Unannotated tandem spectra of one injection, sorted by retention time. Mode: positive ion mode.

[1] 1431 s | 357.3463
BEGIN PEAKS
93.0364 = 8
106.9145 = 6
106.9183 = 6
110.8924 = 7
115.0388 = 100
126.0526 = 6
126.0578 = 6
150.1319 = 8
194.8426 = 7
198.2461 = 8
209.0241 = 7
219.9813 = 7
225.8348 = 7
258.7730 = 8
287.0061 = 64
296.2979 = 8
349.9034 = 7
END PEAKS

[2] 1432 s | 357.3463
BEGIN PEAKS
97.0574 = 2
115.0083 = 8
135.0858 = 14
137.1129 = 14
155.9781 = 8
161.0235 = 4
168.1114 = 10
173.0901 = 5
175.1289 = 6
179.0743 = 5
185.0807 = 7
191.2188 = 10
199.1022 = 8
227.1618 = 18
239.2456 = 10
244.1125 = 10
245.1650 = 9
253.3008 = 9
259.0935 = 8
268.1546 = 12
269.1006 = 52
271.1537 = 6
273.1138 = 5
297.2539 = 8
301.3419 = 12
316.8637 = 4
321.3149 = 35
329.2459 = 13
339.1891 = 100
340.1262 = 3
END PEAKS

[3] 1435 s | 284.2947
BEGIN PEAKS
111.1271 = 2
112.1385 = 2
114.1016 = 2
123.1065 = 2
126.1380 = 2
128.1662 = 2
129.1509 = 2
135.0805 = 2
136.1287 = 2
137.1762 = 2
138.1599 = 3
139.1487 = 2
140.1552 = 2
142.0726 = 3
143.1710 = 2
150.1446 = 4
152.1511 = 2
154.1834 = 2
156.1654 = 3
157.0999 = 2
164.2077 = 3
166.2091 = 2
168.1743 = 2
171.1463 = 2
178.1241 = 3
182.1547 = 3
185.2318 = 3
192.1761 = 4
199.1671 = 3
200.2217 = 3
247.2461 = 5
248.2592 = 45
249.2449 = 49
265.1988 = 3
266.2481 = 81
267.2593 = 100
END PEAKS

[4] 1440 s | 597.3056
BEGIN PEAKS
105.0609 = 6
112.1207 = 5
118.0792 = 5
121.1016 = 7
123.0425 = 7
193.9573 = 6
316.2223 = 17
317.2314 = 43
318.2369 = 15
341.3033 = 19
342.3082 = 50
455.1351 = 100
END PEAKS

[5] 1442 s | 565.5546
BEGIN PEAKS
247.2819 = 1
248.3040 = 2
249.2504 = 1
265.3221 = 2
266.3005 = 1
267.3102 = 2
282.2768 = 55
283.2608 = 100
284.2759 = 59
341.3502 = 1
547.4316 = 2
548.4380 = 1
END PEAKS

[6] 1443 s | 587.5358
BEGIN PEAKS
246.0215 = 11
303.1628 = 13
304.3098 = 33
305.2923 = 94
306.3560 = 37
309.1814 = 12
318.1857 = 10
321.0789 = 10
325.0778 = 11
341.2977 = 44
342.3069 = 80
353.2200 = 10
370.2506 = 26
380.9450 = 21
383.2209 = 13
387.2874 = 11
395.3489 = 39
396.4235 = 57
397.3329 = 29
399.2032 = 12
434.4773 = 10
446.4430 = 25
447.3160 = 47
448.1479 = 15
477.0386 = 29
502.3141 = 14
513.3363 = 23
527.3956 = 79
541.5931 = 19
542.3224 = 50
543.2695 = 20
551.5229 = 12
552.3375 = 12
568.6952 = 14
569.4544 = 100
570.4109 = 15
END PEAKS

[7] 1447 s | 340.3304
BEGIN PEAKS
95.0855 = 86
122.0888 = 46
135.8614 = 45
146.0429 = 43
197.8151 = 40
212.2599 = 53
282.2748 = 100
END PEAKS

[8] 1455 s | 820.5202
BEGIN PEAKS
184.1032 = 11
364.3422 = 8
369.4000 = 14
431.1741 = 13
454.2583 = 6
457.1799 = 5
507.4817 = 11
522.3507 = 10
538.0636 = 8
539.3314 = 16
566.7391 = 5
629.1669 = 6
635.6512 = 27
637.4099 = 5
646.4269 = 6
658.6796 = 13
676.5016 = 13
679.5398 = 15
684.5973 = 5
687.5872 = 7
700.2582 = 11
722.3315 = 26
729.3698 = 7
735.5100 = 8
744.4171 = 6
750.4724 = 6
761.4922 = 66
762.5612 = 13
777.6783 = 5
784.5768 = 12
785.6263 = 7
788.5845 = 18
798.8954 = 12
802.5990 = 100
803.3196 = 12
811.3856 = 9
END PEAKS

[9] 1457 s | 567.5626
BEGIN PEAKS
183.9940 = 8
270.1496 = 9
282.2277 = 8
283.2349 = 26
284.3020 = 26
285.1949 = 18
302.2671 = 34
325.2057 = 13
333.2161 = 10
342.2802 = 7
381.4466 = 7
425.3741 = 7
426.4573 = 79
441.2660 = 11
462.1611 = 13
477.4209 = 14
478.5419 = 7
495.5588 = 10
496.3439 = 11
505.4937 = 22
507.2726 = 11
511.1898 = 10
531.4160 = 6
549.5266 = 100
550.5296 = 11
END PEAKS

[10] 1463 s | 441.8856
BEGIN PEAKS
95.0856 = 2
106.8773 = 2
109.1014 = 2
111.0437 = 2
121.9579 = 1
157.8971 = 3
175.0608 = 2
176.8964 = 1
249.1206 = 1
300.2283 = 1
301.2520 = 100
301.7534 = 19
302.2446 = 2
341.3033 = 5
344.1878 = 2
383.3153 = 3
414.7790 = 1
424.0782 = 1
END PEAKS

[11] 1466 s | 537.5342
BEGIN PEAKS
99.0262 = 8
107.0832 = 2
107.1402 = 2
117.0368 = 5
149.0444 = 18
167.0553 = 5
181.0082 = 3
211.0183 = 100
215.0823 = 6
252.2152 = 2
271.1453 = 51
281.0497 = 12
282.0514 = 14
299.0611 = 18
300.0609 = 22
309.0655 = 6
327.2049 = 5
335.7940 = 2
344.9764 = 5
345.9771 = 7
360.0286 = 5
365.1273 = 8
416.0388 = 9
481.1545 = 6
488.1227 = 2
END PEAKS

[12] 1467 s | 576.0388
BEGIN PEAKS
95.0854 = 2
265.2502 = 3
277.2519 = 1
282.2783 = 11
293.2630 = 32
293.7643 = 67
294.2609 = 36
294.2903 = 9
294.7640 = 8
302.2682 = 11
302.7693 = 20
303.2681 = 11
303.7729 = 1
311.3048 = 6
311.7771 = 1
433.8981 = 23
434.4003 = 100
434.8999 = 83
435.4012 = 25
442.9097 = 1
443.4053 = 8
443.9045 = 9
444.4017 = 2
558.5243 = 15
END PEAKS

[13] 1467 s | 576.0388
BEGIN PEAKS
147.1189 = 4
282.1123 = 12
294.2486 = 13
296.2910 = 4
311.3775 = 5
434.4676 = 100
435.5302 = 15
439.1288 = 2
444.0414 = 11
447.5003 = 7
464.3745 = 3
469.4918 = 2
477.4200 = 2
495.6727 = 2
522.5839 = 5
540.5191 = 11
541.4589 = 15
543.4481 = 4
546.9741 = 3
557.5518 = 18
558.5859 = 60
559.6144 = 14
561.2709 = 2
END PEAKS

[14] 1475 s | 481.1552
BEGIN PEAKS
99.0262 = 23
112.9996 = 11
117.0366 = 5
128.9767 = 4
147.0200 = 1
159.0202 = 6
181.0078 = 7
211.0183 = 100
215.0825 = 16
229.0289 = 96
271.1457 = 1
274.9897 = 50
309.0655 = 1
369.1631 = 3
387.1738 = 1
425.0937 = 8
463.1461 = 3
481.1570 = 16
END PEAKS

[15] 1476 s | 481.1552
BEGIN PEAKS
112.9633 = 5
141.1505 = 4
147.0247 = 1
159.0214 = 1
169.1514 = 1
181.0366 = 3
211.0162 = 26
215.1838 = 2
228.9925 = 66
231.1000 = 1
237.2490 = 1
252.9755 = 1
267.2510 = 2
274.9365 = 100
309.0923 = 9
341.1841 = 1
349.3356 = 1
369.2492 = 9
385.2924 = 1
387.3160 = 4
391.3069 = 1
393.2315 = 1
395.4257 = 9
408.3210 = 5
409.4946 = 4
421.2592 = 3
423.3339 = 1
425.1583 = 77
435.3354 = 2
436.2626 = 1
437.2547 = 2
462.4543 = 2
463.4872 = 21
464.5370 = 2
END PEAKS

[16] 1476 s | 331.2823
BEGIN PEAKS
91.1207 = 12
98.9841 = 100
108.0439 = 32
128.9526 = 17
175.0140 = 17
210.9468 = 12
227.1860 = 13
248.9089 = 16
293.2069 = 15
END PEAKS

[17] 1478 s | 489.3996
BEGIN PEAKS
402.1023 = 35
433.3656 = 45
449.3115 = 34
457.4428 = 57
458.4880 = 32
470.8336 = 32
471.5585 = 100
472.4109 = 42
481.2075 = 65
END PEAKS

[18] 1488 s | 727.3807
BEGIN PEAKS
183.9742 = 20
185.1950 = 3
370.3003 = 3
383.2925 = 4
446.2865 = 7
495.2992 = 4
522.2512 = 3
533.3564 = 5
543.8029 = 3
563.2334 = 5
565.2372 = 4
568.5803 = 4
596.5122 = 5
606.6434 = 7
626.1222 = 3
628.5573 = 100
629.5240 = 68
637.4185 = 3
639.9304 = 5
645.6289 = 6
648.7600 = 5
661.4702 = 3
664.0465 = 15
667.4911 = 8
669.0161 = 17
669.7998 = 7
671.4537 = 10
681.8185 = 8
682.5525 = 4
683.5056 = 6
694.8286 = 8
699.5026 = 4
703.6671 = 3
708.5533 = 15
709.5927 = 11
710.5640 = 5
END PEAKS

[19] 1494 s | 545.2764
BEGIN PEAKS
149.0862 = 19
217.1171 = 11
225.0892 = 30
283.3226 = 14
311.1817 = 12
345.0108 = 9
361.0707 = 21
369.3898 = 4
399.4646 = 17
414.2144 = 14
435.1751 = 100
447.3213 = 37
461.0356 = 28
473.4225 = 31
481.4492 = 34
485.3504 = 9
487.8550 = 16
501.4891 = 48
512.8406 = 11
526.7269 = 42
527.4669 = 10
528.8400 = 6
END PEAKS

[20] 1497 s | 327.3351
BEGIN PEAKS
175.1413 = 91
183.1004 = 11
251.0526 = 68
265.2897 = 23
282.0977 = 100
283.0719 = 24
292.3421 = 15
299.1906 = 51
309.2570 = 37
END PEAKS

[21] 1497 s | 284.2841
BEGIN PEAKS
97.0610 = 1
109.0633 = 2
111.1088 = 2
114.1079 = 2
124.0576 = 2
128.0904 = 2
129.0648 = 2
136.1247 = 2
137.0270 = 2
138.1216 = 1
139.1502 = 2
143.1387 = 2
149.0832 = 2
150.1414 = 3
151.1510 = 3
157.0779 = 2
164.1389 = 3
165.1367 = 3
170.1319 = 2
171.1387 = 2
179.1785 = 2
185.1801 = 2
193.1862 = 2
198.2508 = 1
199.1319 = 2
200.2298 = 2
213.2068 = 2
214.1428 = 2
227.2055 = 3
228.2374 = 2
247.2544 = 3
248.2001 = 32
249.2014 = 54
265.2263 = 3
266.2173 = 51
267.2238 = 100
END PEAKS

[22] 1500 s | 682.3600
BEGIN PEAKS
115.0758 = 3
117.0911 = 2
128.9536 = 3
165.0311 = 11
167.9796 = 8
199.1685 = 4
241.0628 = 6
259.9924 = 2
297.1242 = 14
332.0779 = 2
337.0201 = 3
341.3068 = 2
353.1870 = 71
370.0517 = 2
393.0844 = 9
397.3071 = 2
427.1593 = 2
449.2387 = 21
510.2913 = 19
525.1669 = 25
525.2300 = 19
581.2298 = 100
581.3037 = 38
637.3498 = 44
650.3298 = 2
682.3574 = 6
END PEAKS

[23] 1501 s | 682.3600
BEGIN PEAKS
164.9930 = 1
377.4117 = 1
379.2683 = 1
401.1758 = 2
425.2307 = 1
449.1997 = 3
474.3219 = 2
497.3988 = 4
510.3044 = 50
511.4151 = 2
523.6104 = 1
537.5666 = 1
542.5020 = 1
581.4006 = 7
583.6436 = 3
584.4995 = 2
597.3516 = 2
620.5729 = 1
622.6580 = 1
623.6704 = 4
630.0278 = 1
637.3773 = 100
638.3353 = 8
639.0888 = 2
646.3879 = 2
650.5483 = 4
664.4325 = 4
665.4520 = 2
END PEAKS

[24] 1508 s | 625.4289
BEGIN PEAKS
184.1707 = 9
225.2375 = 11
311.2698 = 29
341.2185 = 46
344.1295 = 35
351.1287 = 20
355.1875 = 13
369.3271 = 54
385.3643 = 16
399.3689 = 10
406.2788 = 100
407.2779 = 99
407.9539 = 21
431.4187 = 20
437.2310 = 28
439.3854 = 15
451.3061 = 18
475.4922 = 13
482.9227 = 9
493.3859 = 10
504.4866 = 19
507.4995 = 10
525.3760 = 11
527.3924 = 21
536.7889 = 30
541.2741 = 13
551.4406 = 34
555.5554 = 7
565.3763 = 19
567.8557 = 9
569.4629 = 14
580.5175 = 13
581.9178 = 28
583.4604 = 11
607.2513 = 15
608.3741 = 28
END PEAKS

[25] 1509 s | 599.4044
BEGIN PEAKS
100.0574 = 2
143.8776 = 2
164.1146 = 3
175.9583 = 1
197.1340 = 2
219.1738 = 85
220.1771 = 100
221.1803 = 35
225.7446 = 2
233.9305 = 1
235.8778 = 2
281.9875 = 2
304.9360 = 2
313.2731 = 3
353.1847 = 2
568.8506 = 2
END PEAKS

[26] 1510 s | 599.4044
BEGIN PEAKS
187.0312 = 1
203.1688 = 3
205.0331 = 3
215.1008 = 3
219.1008 = 89
220.1080 = 100
221.0759 = 29
255.0634 = 1
269.1508 = 3
311.2586 = 1
313.3862 = 5
317.2508 = 2
351.3666 = 1
353.2257 = 1
362.9471 = 1
366.3353 = 1
397.6574 = 1
458.3773 = 2
479.3778 = 3
485.5118 = 2
501.3782 = 2
511.5379 = 1
519.4180 = 1
524.0005 = 1
525.6095 = 5
526.2641 = 4
536.3815 = 2
541.1782 = 2
543.3160 = 7
544.3301 = 2
556.3405 = 4
557.5876 = 1
562.7617 = 1
567.4595 = 4
581.3481 = 6
582.4338 = 42
END PEAKS

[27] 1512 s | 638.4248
BEGIN PEAKS
166.1194 = 2
195.1595 = 1
259.0112 = 2
277.0363 = 1
284.2542 = 2
297.1557 = 2
299.1398 = 3
313.3021 = 2
319.0879 = 2
355.1854 = 1
375.1203 = 3
383.3107 = 6
385.2714 = 3
399.1067 = 2
414.6757 = 3
440.5371 = 2
457.2617 = 2
466.3560 = 2
469.2304 = 3
493.2517 = 2
513.4538 = 2
515.2812 = 4
539.3662 = 2
542.4745 = 4
565.4854 = 3
581.1418 = 6
582.2750 = 22
583.3154 = 100
584.2990 = 10
590.0829 = 3
593.8955 = 2
596.1848 = 3
608.8268 = 3
621.5652 = 12
622.4463 = 1
623.0656 = 1
END PEAKS

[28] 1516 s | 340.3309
BEGIN PEAKS
191.2208 = 26
217.1108 = 32
223.2732 = 30
252.9573 = 39
266.2723 = 27
269.1764 = 100
323.3192 = 39
325.1628 = 30
END PEAKS

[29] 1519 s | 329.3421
BEGIN PEAKS
98.9841 = 100
128.9536 = 7
131.0295 = 3
174.9918 = 12
176.9884 = 7
184.2045 = 8
185.1905 = 4
187.1106 = 4
189.9050 = 4
204.2532 = 3
217.0393 = 3
219.9723 = 4
254.1434 = 4
255.1206 = 6
268.2632 = 6
292.8144 = 4
311.3382 = 4
END PEAKS

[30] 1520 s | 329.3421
BEGIN PEAKS
153.1292 = 11
206.1155 = 8
217.2632 = 29
231.0356 = 14
235.2402 = 12
237.1953 = 12
253.1294 = 25
255.2739 = 10
256.2603 = 12
270.7003 = 12
287.2254 = 92
311.2981 = 100
END PEAKS

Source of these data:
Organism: Mus musculus
Acquired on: LTQ Orbitrap Velos
Preparation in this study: MPLEx chloroform/methanol extraction of homogenized cortex, lipid phase analysed by reversed-phase LC-MS/MS (C18 HSS T3 150 mm column), positive mode, LTQ Orbitrap Velos.
Sample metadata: extract: MPLEx chloroform/methanol, lipid phase; strain: C57BL/6J; time: 1 days; treatment: mock (PBS); material: brain cortex; method: LC-MS/MS lipidomics, positive mode, C18 150 mm
Data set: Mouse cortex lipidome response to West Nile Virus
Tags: omics, lipidomics, WNV
